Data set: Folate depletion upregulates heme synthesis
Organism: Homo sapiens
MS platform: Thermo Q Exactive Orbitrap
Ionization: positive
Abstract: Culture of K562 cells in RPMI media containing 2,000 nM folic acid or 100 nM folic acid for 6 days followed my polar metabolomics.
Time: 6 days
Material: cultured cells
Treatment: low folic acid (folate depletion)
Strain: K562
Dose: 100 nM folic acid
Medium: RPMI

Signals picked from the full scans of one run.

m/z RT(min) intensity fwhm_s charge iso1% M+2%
349.070 7.63 1.5e5 17 - - -
146.081 7.63 1.4e5 28 - - -
350.109 7.63 1.4e5 17 - - -
199.035 7.63 1.4e5 15 - - -
258.109 7.63 1.2e5 32 - - -
289.103 7.63 1.1e5 32 - - -
293.027 7.63 1.1e5 11 - - -
100.039 7.63 1.0e5 46 - - -
122.081 7.66 1.1e6 15 - - -
252.072 7.66 1.0e6 13 1 7 -
260.076 7.66 5.6e5 39 - - -
235.045 7.66 4.0e5 13 - - -
235.129 7.66 2.8e5 15 - - -
316.103 7.66 2.5e5 15 - - -
243.061 7.66 2.3e5 15 - - -
266.087 7.66 1.7e5 15 - - -
329.098 7.66 1.7e5 20 - - -
174.040 7.66 1.7e5 28 - - -
217.034 7.66 1.5e5 15 - - -
222.038 7.66 1.5e5 11 - - -
323.051 7.66 1.4e5 13 - - -
251.000 7.66 1.3e5 85 - - -
226.119 7.66 1.3e5 22 - - -
148.097 7.66 1.2e5 15 - - -
281.063 7.66 1.2e5 26 - - -
164.034 7.66 1.2e5 22 - - -
292.103 7.66 1.1e5 15 - - -
333.129 7.66 1.1e5 15 - - -
234.185 7.66 1.1e5 54 - - -
390.103 7.66 1.0e5 13 - - -
109.101 7.66 1.0e5 46 - - -
384.093 7.66 1.0e5 17 - - -
330.082 7.66 9.7e4 17 - - -
273.001 7.70 4.6e5 13 - - -
274.104 7.70 4.5e5 15 - - -
280.103 7.70 4.0e5 13 - - -
339.264 7.70 3.2e5 46 - - -
148.061 7.70 2.9e5 24 - - -
284.197 7.70 2.6e5 30 - - -
250.051 7.70 1.8e5 20 - - -
230.114 7.70 1.5e5 17 - - -
155.034 7.70 1.4e5 13 - - -
294.118 7.70 1.4e5 11 - - -
239.078 7.70 1.2e5 15 - - -
284.088 7.70 1.0e5 20 - - -
214.180 7.70 9.9e4 48 - - -
202.071 7.74 1.3e6 15 1 10 -
177.087 7.74 3.1e5 15 - - -
144.029 7.74 2.6e5 20 - - -
112.112 7.74 1.3e5 28 - - -
111.055 7.74 1.2e5 63 - - -
146.981 7.74 1.0e5 43 - - -
366.133 7.77 1.0e6 11 1 14 -
170.045 7.77 3.7e5 28 - - -
302.136 7.77 2.1e5 13 - - -
123.041 7.77 1.6e5 80 - - -
154.050 7.77 1.5e5 20 - - -
279.071 7.77 1.4e5 35 - - -
159.077 7.77 1.3e5 45 - - -
270.109 7.77 1.1e5 11 - - -
193.082 7.77 1.1e5 15 - - -
252.108 7.77 1.0e5 33 - - -
110.024 7.77 9.8e4 20 - - -
264.108 7.81 1.1e6 13 1 12 -
212.056 7.81 1.0e6 15 1 10 -
236.014 7.81 7.8e5 26 1 7 -
810.134 7.81 6.4e5 15 1 22 -
192.087 7.81 3.8e5 33 - - -
246.097 7.81 3.6e5 15 - - -
226.035 7.81 3.2e5 13 - - -
168.066 7.81 2.7e5 17 - - -
405.571 7.81 2.6e5 15 2 33 -
204.098 7.81 2.0e5 13 - - -
188.056 7.81 1.4e5 22 - - -
222.085 7.81 1.1e5 17 - - -
155.107 7.81 1.1e5 52 - - -
208.082 7.81 1.1e5 13 - - -
89.012 7.84 1.8e5 11 - - -
449.040 7.84 1.7e5 22 - - -
205.082 7.84 1.6e5 20 - - -
262.056 7.84 1.0e5 17 - - -
166.108 7.84 9.7e4 37 - - -
380.149 7.84 9.4e4 9 - - -
337.103 7.88 7.8e5 20 1 17 -
90.032 7.88 5.7e5 13 - - -
277.103 7.88 5.4e5 17 1 14 -
111.017 7.88 4.9e5 15 - - -
312.048 7.88 1.3e5 13 - - -
134.093 7.88 1.3e5 13 - - -
189.179 7.88 1.1e5 26 - - -
178.059 7.88 1.0e5 9 - - -
214.119 7.88 9.6e4 28 - - -
385.129 7.92 1.3e6 17 1 16 -
89.037 7.92 6.0e5 15 - - -
89.037 7.92 5.2e5 15 - - -
315.082 7.92 3.3e5 35 - - -
365.083 7.92 2.8e5 15 - - -
89.057 7.92 2.1e5 11 - - -
130.061 7.92 1.3e5 13 - - -
88.076 7.92 1.2e5 35 - - -
221.113 7.92 1.2e5 15 - - -
198.089 7.95 4.2e5 13 - - -
89.038 7.95 2.7e5 13 - - -
141.030 7.95 2.5e5 20 - - -
89.039 7.95 1.8e5 11 - - -
136.062 7.95 1.4e5 30 - - -
173.092 7.99 1.0e6 17 - - -
147.023 7.99 8.0e5 17 - - -
249.108 7.99 5.3e5 15 - - -
230.187 7.99 5.1e5 22 1 15 -
304.066 7.99 4.2e5 13 - - -
213.124 7.99 3.7e5 20 - - -
261.121 7.99 1.8e5 26 - - -
197.053 7.99 1.7e5 11 - - -
182.093 7.99 1.6e5 24 - - -
262.106 7.99 1.4e5 13 - - -
402.067 7.99 1.2e5 15 - - -
195.038 8.03 6.9e5 13 - - -
215.223 8.03 6.3e5 20 1 10 -
244.129 8.03 4.6e5 15 - - -
218.114 8.03 3.2e5 11 - - -
240.051 8.03 2.4e5 17 - - -
364.116 8.03 1.6e5 15 - - -
185.008 8.03 1.6e5 13 - - -
147.169 8.03 1.6e5 33 - - -
396.052 8.03 1.5e5 17 - - -
232.045 8.03 1.5e5 15 - - -
276.119 8.03 9.5e4 13 - - -
188.035 8.06 9.9e5 11 - - -
231.050 8.06 6.5e5 15 1 10 -
234.061 8.06 5.5e5 15 - - -
194.049 8.06 5.2e5 11 - - -
276.108 8.06 2.3e5 15 - - -
155.127 8.06 1.3e5 13 - - -
277.180 8.06 9.8e4 41 - - -
181.058 8.10 2.1e5 9 - - -
951.045 8.10 1.7e5 19 - - -
167.053 8.10 1.5e5 15 - - -
232.082 8.13 1.3e6 19 1 8 -
279.119 8.13 1.3e6 15 1 12 -
171.064 8.13 7.4e5 13 - - -
174.063 8.13 7.3e5 13 - - -
376.086 8.13 4.4e5 19 - - -
123.055 8.13 2.9e5 22 - - -
74.024 8.13 2.5e5 15 - - -
139.050 8.13 2.3e5 17 - - -
950.713 8.13 2.2e5 13 - - -
224.113 8.13 2.0e5 13 - - -
390.044 8.13 1.7e5 11 - - -
228.098 8.13 1.6e5 17 - - -
77.027 8.13 1.5e5 11 - - -
188.092 8.13 1.5e5 9 - - -
302.087 8.13 1.5e5 26 - - -
321.021 8.13 1.4e5 9 - - -
78.037 8.13 1.4e5 9 - - -
244.093 8.13 1.2e5 9 - - -
173.067 8.13 1.1e5 9 - - -
174.072 8.13 1.1e5 9 - - -
201.087 8.17 7.7e5 80 - - -
204.087 8.17 7.1e5 13 - - -
248.077 8.17 7.1e5 19 - - -
301.067 8.17 5.2e5 22 - - -
227.103 8.17 4.8e5 19 - - -
271.056 8.17 4.4e5 11 - - -
247.129 8.17 3.7e5 17 - - -
299.040 8.17 3.6e5 26 - - -
121.040 8.17 3.6e5 11 - - -
274.103 8.17 3.0e5 32 - - -
174.992 8.17 2.4e5 24 - - -
365.098 8.17 2.1e5 9 - - -
149.035 8.17 2.0e5 11 - - -
216.018 8.17 1.9e5 19 - - -
347.089 8.17 1.8e5 9 - - -
109.040 8.17 1.6e5 13 - - -
186.076 8.17 1.6e5 13 - - -
386.071 8.17 1.5e5 19 - - -
330.081 8.17 1.4e5 24 - - -
787.604 8.17 1.3e5 17 - - -
335.080 8.17 1.2e5 19 - - -
263.124 8.17 1.2e5 21 - - -
358.124 8.17 1.1e5 13 - - -
286.104 8.17 1.1e5 22 - - -
354.103 8.21 9.5e5 15 - - -
269.040 8.21 9.5e5 11 - - -
299.087 8.21 7.0e5 15 - - -
213.016 8.21 6.9e5 15 - - -
88.039 8.21 6.2e5 11 - - -
344.090 8.21 6.1e5 11 - - -
304.103 8.21 5.6e5 13 - - -
318.082 8.21 4.8e5 19 - - -
164.995 8.21 4.1e5 13 - - -
328.066 8.21 3.5e5 15 - - -
296.098 8.21 3.5e5 15 - - -
236.150 8.21 3.3e5 17 - - -
255.098 8.21 3.2e5 17 - - -
345.093 8.21 2.5e5 19 - - -
352.088 8.21 2.4e5 22 - - -
245.113 8.21 2.3e5 21 - - -
276.072 8.21 2.2e5 32 - - -
336.093 8.21 2.2e5 15 - - -
